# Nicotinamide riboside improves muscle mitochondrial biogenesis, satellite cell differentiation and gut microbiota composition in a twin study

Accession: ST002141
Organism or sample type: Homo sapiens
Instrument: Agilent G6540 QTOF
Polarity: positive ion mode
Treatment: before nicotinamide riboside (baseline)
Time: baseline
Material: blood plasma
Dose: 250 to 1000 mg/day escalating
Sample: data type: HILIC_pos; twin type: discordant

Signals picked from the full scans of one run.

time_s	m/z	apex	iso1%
296	103.955	1.8e3	-
296	420.885	1.4e3	-
296	760.822	9.5e2	-
296	624.847	8.8e2	-
296	395.355	7.0e2	-
296	658.510	5.9e2	-
296	694.832	5.6e2	-
296	125.032	4.9e2	-
296	488.871	1.1e3	-
297	130.159	2.0e3	-
297	338.342	1.7e3	-
297	556.859	1.2e3	-
297	129.102	9.8e2	-
297	284.909	6.0e2	-
297	676.860	5.8e2	-
297	614.816	4.2e2	-
297	558.859	4.2e2	-
298	216.923	1.7e3	-
298	352.897	1.0e3	-
298	407.334	4.5e2	-
298	241.155	1.7e3	-
298	284.295	9.7e2	-
298	218.920	8.2e2	-
298	243.288	6.3e2	-
298	354.895	4.9e2	-
298	626.845	4.8e2	-
298	410.858	4.0e2	-
298	226.189	3.9e2	-
299	195.185	6.9e2	-
299	228.199	6.2e2	-
299	384.348	4.7e2	-
299	414.267	4.3e2	-
299	383.385	3.9e2	-
299	406.331	7.7e2	-
299	251.184	6.7e2	-
299	571.461	6.4e2	-
299	422.882	6.0e2	-
299	336.310	5.8e2	-
299	213.196	5.0e2	-
299	409.372	4.3e2	-
299	541.450	4.3e2	-
299	428.334	4.1e2	-
300	468.389	1.3e3	-
300	228.196	9.6e2	-
300	122.053	6.6e2	-
300	559.517	5.5e2	57
300	707.490	4.6e2	-
300	266.223	4.0e2	-
300	537.534	3.9e2	-
300	145.984	3.8e2	-
301	227.174	6.9e2	-
301	435.321	5.8e2	-
301	358.369	3.8e2	-
301	408.368	1.4e3	-
301	527.434	7.9e2	-
301	142.098	7.0e2	-
301	174.124	6.6e2	-
301	663.452	6.6e2	-
301	924.014	4.6e2	-
302	280.987	2.1e3	-
302	460.969	8.8e2	-
302	193.144	4.4e2	-
302	571.040	1.6e3	-
302	178.086	1.2e3	-
302	586.050	8.0e2	-
302	492.977	5.4e2	-
302	661.005	5.2e2	-
302	225.133	4.0e2	-
303	381.027	1.6e3	-
303	396.039	9.5e2	-
303	1163.051	8.1e2	-
303	395.356	6.6e2	-
303	584.473	6.5e2	-
303	150.113	4.1e2	-
303	840.991	3.8e2	-
304	348.975	1.2e3	-
304	308.294	5.8e2	-
304	560.071	4.1e2	-
304	234.982	1.6e3	-
304	270.958	9.9e2	-
304	326.992	7.2e2	-
304	203.140	5.6e2	-
304	370.957	5.3e2	-
304	289.294	5.2e2	-
304	161.165	5.1e2	-
304	122.054	4.9e2	-
305	180.049	1.7e3	-
305	158.067	8.2e2	-
305	168.122	5.8e2	-
306	250.179	9.3e2	-
306	227.177	9.2e2	-
306	312.322	4.8e2	-
306	196.024	4.6e2	-
306	453.399	4.0e2	-
306	216.922	1.0e3	-
306	364.341	1.0e3	-
306	226.159	8.8e2	-
306	663.455	7.1e2	-
306	173.128	5.5e2	-
306	266.172	4.9e2	-
306	196.124	4.2e2	-
307	55.054	9.5e2	-
307	298.023	8.1e2	-
307	284.909	7.7e2	-
307	615.489	4.8e2	-
307	628.499	4.5e2	-
307	175.109	4.4e2	-
307	128.082	4.1e2	-
307	132.102	1.2e3	-
307	439.381	7.4e2	-
307	74.023	6.4e2	-
307	103.039	5.2e2	-
307	288.088	4.8e2	-
307	145.075	3.8e2	-
308	228.022	1.9e3	-
308	60.080	1.5e3	-
308	200.068	8.8e2	-
308	174.123	6.4e2	-
308	425.365	5.1e2	-
308	570.103	4.4e2	-
308	256.174	4.1e2	-
309	217.993	1.2e3	-
309	294.938	1.1e3	-
309	434.125	1.1e3	-
309	491.015	1.1e3	-
309	363.996	8.8e2	-
309	362.926	6.1e2	-
309	778.516	5.1e2	-
309	421.950	4.6e2	-
309	154.026	2.0e3	-
309	359.124	1.7e3	-
309	599.235	6.1e2	-
309	265.118	5.7e2	-
309	501.201	5.0e2	-
309	506.343	4.2e2	-
309	266.222	3.9e2	-
310	59.060	6.1e2	-
310	210.160	5.6e2	-
310	199.129	4.5e2	-
311	146.082	5.7e2	-
311	119.016	5.1e2	-
311	209.138	4.6e2	-
311	215.138	4.5e2	-
312	382.380	9.5e2	-
312	308.293	9.3e2	-
312	227.172	6.6e2	-
312	378.324	5.0e2	-
312	316.322	5.0e2	-
312	272.232	4.6e2	-
312	600.469	6.8e2	-
312	295.210	4.5e2	-
313	223.154	7.0e2	-
313	409.371	4.1e2	-
313	377.326	9.2e2	-
313	435.321	5.4e2	-
313	244.192	4.5e2	-
314	156.113	5.7e2	-
314	453.400	5.3e2	-
314	363.310	4.9e2	-
314	702.535	4.8e2	-
314	123.054	4.0e2	-
315	227.176	7.4e2	-
315	114.055	6.6e2	-
315	233.063	5.3e2	-
315	587.546	4.7e2	-
315	195.185	4.4e2	-
315	413.266	1.8e3	-
316	173.079	9.4e2	-
316	330.098	6.7e2	-
316	362.333	5.0e2	-
316	333.299	5.0e2	-
316	122.053	4.0e2	-
317	140.068	1.8e3	-
317	79.989	7.4e2	-
317	223.155	6.4e2	-
317	225.130	6.0e2	-
317	217.104	5.9e2	-
317	136.112	5.7e2	-
317	469.395	4.8e2	-
318	225.131	6.9e2	-
318	208.134	6.7e2	-
318	334.137	5.7e2	-
318	265.113	4.1e2	-
318	105.042	1.8e3	-
318	227.174	7.6e2	-
318	295.212	6.1e2	-
318	446.134	4.0e2	-
318	432.162	3.9e2	-
319	212.175	6.6e2	-
319	311.312	4.7e2	-
319	213.195	3.9e2	-
320	599.235	9.9e2	-
320	212.145	8.7e2	-
320	360.126	6.0e2	-
320	224.095	5.5e2	-
320	226.158	5.3e2	-
320	474.182	4.4e2	-
320	478.227	4.1e2	-
320	294.031	3.8e2	-
320	416.147	1.9e3	-
320	119.049	1.7e3	-
320	147.044	1.5e3	-
320	266.173	1.1e3	-
320	528.199	7.8e2	-
320	239.149	6.9e2	-
320	155.081	5.6e2	-
320	450.318	5.2e2	-
320	432.119	4.2e2	-
321	406.329	1.1e3	-
321	541.449	5.6e2	-
321	118.064	5.2e2	-
321	120.052	4.5e2	-
321	443.330	3.9e2	-
321	559.516	5.9e2	-
321	429.056	5.5e2	-
321	315.086	5.5e2	-
321	209.133	4.3e2	-
321	628.496	4.2e2	-
321	265.117	4.2e2	-
321	170.129	4.1e2	-
322	472.171	7.1e2	-
322	474.191	5.1e2	-
322	388.356	5.0e2	-
322	289.072	5.0e2	-
322	453.395	4.2e2	-
323	211.069	6.9e2	-
323	276.144	8.1e2	-
323	368.147	4.7e2	-
324	359.125	1.9e3	-
324	80.948	1.7e3	-
324	114.055	7.8e2	-
324	193.142	6.4e2	-
324	127.040	4.5e2	-
324	199.130	1.1e3	-
324	288.087	4.3e2	-
325	244.079	1.1e3	-
325	685.436	1.1e3	-
325	202.070	6.2e2	-
325	200.102	5.9e2	-
325	222.028	5.6e2	-
325	600.237	4.6e2	-
325	366.143	4.5e2	-
326	251.183	6.6e2	-
326	138.906	4.8e2	-
326	242.223	4.4e2	-
326	407.332	4.3e2	-
327	124.043	1.1e3	-
327	392.104	8.7e2	-
327	394.164	6.8e2	-
327	309.226	6.1e2	-
327	295.210	4.9e2	-
327	65.019	4.6e2	-
327	417.151	4.5e2	-
327	279.133	3.9e2	-
328	82.944	9.4e2	-
328	469.394	5.9e2	-
328	457.162	5.5e2	-
328	528.196	4.7e2	-
328	85.028	5.9e2	-
328	363.306	4.3e2	-
328	361.124	4.1e2	-
329	163.060	1.4e3	-
329	359.124	1.4e3	-
329	222.113	1.1e3	-
329	152.070	5.1e2	-
329	281.193	4.9e2	-
329	170.129	3.7e2	-
329	145.096	1.5e3	-
329	187.080	9.1e2	-
329	502.201	8.4e2	-
329	221.062	7.5e2	-
329	569.380	6.7e2	-
329	686.439	6.6e2	-
329	215.138	4.9e2	-
329	310.133	4.7e2	-
329	252.157	4.2e2	-
330	195.075	1.5e3	-
330	377.326	7.2e2	-
330	182.984	4.8e2	-
330	333.301	4.3e2	-
330	330.093	3.7e2	-
331	452.394	1.5e3	-
331	145.050	1.0e3	-
331	362.331	6.3e2	-
331	193.141	5.7e2	-
331	266.221	4.6e2	-
331	381.340	4.3e2	-
332	199.101	1.9e3	-
332	390.106	1.6e3	-
332	181.091	7.8e2	-
332	265.023	6.6e2	-
332	358.306	5.7e2	-
332	171.185	4.3e2	-
332	382.133	3.9e2	-
332	174.122	3.7e2	-
332	413.084	2.1e3	-
332	501.198	1.9e3	-
332	386.124	1.8e3	19
332	412.088	5.5e2	-
332	190.107	4.6e2	-
332	409.112	4.1e2	-
332	111.055	3.7e2	-
333	202.068	8.5e2	-
333	183.074	7.6e2	-
333	157.134	4.1e2	-
333	148.097	4.0e2	-
333	196.146	3.9e2	-
334	173.128	7.2e2	-
334	414.271	6.3e2	-
334	474.186	4.1e2	-
334	143.081	1.6e3	-
334	128.081	3.8e2	-
335	432.120	7.6e2	-
335	572.234	6.4e2	-
335	295.000	1.7e3	-
335	525.043	1.7e3	-
335	839.025	1.2e3	-
335	256.175	6.3e2	-
335	670.272	5.9e2	-
335	57.033	5.4e2	-
335	62.929	4.0e2	-
335	165.112	3.8e2	-
336	278.125	1.8e3	-
336	670.044	1.7e3	-
336	441.998	1.6e3	-
336	212.104	1.5e3	-
336	567.011	1.4e3	-
336	143.048	8.3e2	-
336	187.057	8.0e2	-
336	226.162	7.3e2	-
336	128.018	6.9e2	-
336	273.018	6.9e2	-
336	610.976	6.2e2	-
336	395.354	5.4e2	-
336	203.102	5.3e2	-
337	316.983	1.7e3	-
337	382.378	1.3e3	-
337	463.979	7.5e2	-
337	322.284	6.0e2	-
337	332.952	4.1e2	-
337	570.457	1.4e3	-
337	189.087	4.9e2	-
337	383.394	3.8e2	-
338	541.445	4.7e2	-
338	212.175	4.6e2	-
338	663.459	4.1e2	-
338	708.496	4.1e2	-
338	156.042	4.1e2	-
339	377.323	5.4e2	-
339	679.515	4.0e2	-
339	364.342	9.1e2	-
339	450.319	4.9e2	-
340	413.266	1.9e3	-
340	199.129	1.6e3	42
340	217.104	6.3e2	-
340	208.133	5.8e2	-
340	333.300	5.7e2	-
340	237.171	5.2e2	-
340	391.340	3.9e2	-
340	174.126	3.7e2	-
340	90.976	2.1e3	-
340	294.938	1.9e3	-
340	144.064	1.6e3	-
340	362.925	1.6e3	-
340	430.913	1.3e3	-
340	158.964	1.2e3	-
340	250.178	1.1e3	-
340	105.042	9.6e2	-
340	216.922	8.4e2	-
340	644.494	4.3e2	-
341	173.079	1.7e3	-
341	295.211	8.5e2	-
341	217.154	6.9e2	-
341	157.133	4.2e2	-
342	277.090	1.9e3	-
342	133.982	5.6e2	-
342	339.037	4.3e2	-
342	114.055	4.1e2	-
342	628.496	4.0e2	-
342	56.049	1.3e3	-
342	168.123	9.2e2	-
342	203.102	7.9e2	-
342	243.288	6.4e2	-
342	276.195	5.0e2	-
342	210.161	4.7e2	-
343	231.145	1.2e3	-
343	540.447	1.1e3	-
343	416.146	6.0e2	-
343	336.317	4.8e2	-
343	469.392	4.0e2	-
343	209.140	4.0e2	-
343	394.352	2.0e3	35
343	212.147	5.8e2	-
343	142.099	5.7e2	-
343	208.133	4.8e2	-
343	312.363	4.4e2	-
343	351.329	4.2e2	-
344	288.290	1.5e3	-
344	237.168	4.9e2	-
344	145.985	4.9e2	-
